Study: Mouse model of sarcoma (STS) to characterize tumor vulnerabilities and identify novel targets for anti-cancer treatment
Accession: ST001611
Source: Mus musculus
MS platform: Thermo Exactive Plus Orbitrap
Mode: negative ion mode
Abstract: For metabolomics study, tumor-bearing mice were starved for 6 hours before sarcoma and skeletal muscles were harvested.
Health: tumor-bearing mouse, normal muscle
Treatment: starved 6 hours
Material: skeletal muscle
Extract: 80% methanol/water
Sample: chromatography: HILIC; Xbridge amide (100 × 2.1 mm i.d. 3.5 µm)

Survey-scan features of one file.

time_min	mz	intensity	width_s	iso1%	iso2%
1.75	509.289	3.0e5	7	26	-
1.75	233.155	2.9e5	8	12	-
1.75	271.228	2.3e5	6	14	-
1.75	286.091	2.2e5	8	-	-
1.75	411.160	1.6e5	8	24	-
1.75	314.122	1.0e5	10	-	-
1.75	656.502	8.6e4	10	24	-
1.75	313.079	8.4e4	8	-	-
1.75	209.118	8.1e4	6	-	-
1.75	221.082	8.0e4	7	-	-
1.75	183.139	7.3e4	7	-	-
1.75	387.234	7.0e4	5	-	-
1.75	363.252	6.7e4	11	-	-
1.75	416.022	6.5e4	12	-	-
1.75	669.165	5.7e4	6	-	-
1.75	185.061	5.2e4	7	-	-
1.75	317.213	4.8e4	11	-	-
1.75	235.170	3.9e4	7	-	-
1.75	333.113	3.7e4	12	-	-
1.77	306.114	2.8e5	8	-	-
1.77	110.976	2.8e5	5	-	-
1.77	239.060	2.4e5	9	-	-
1.77	166.979	2.3e5	6	-	-
1.77	745.505	2.2e5	11	51	-
1.77	134.007	2.0e5	5	-	-
1.77	404.187	1.9e5	8	36	-
1.77	254.912	1.7e5	8	-	-
1.77	223.029	1.5e5	9	-	-
1.77	211.076	1.1e5	8	-	-
1.77	149.097	9.8e4	5	-	-
1.77	385.166	8.9e4	8	-	-
1.77	332.268	8.8e4	10	-	-
1.77	209.949	8.7e4	5	-	-
1.77	511.304	8.4e4	6	-	-
1.77	173.118	7.8e4	6	-	-
1.77	311.223	7.5e4	10	-	-
1.77	189.129	7.1e4	7	-	-
1.77	773.535	6.6e4	8	-	-
1.77	256.910	6.6e4	6	-	-
1.77	70.313	6.4e4	10	-	-
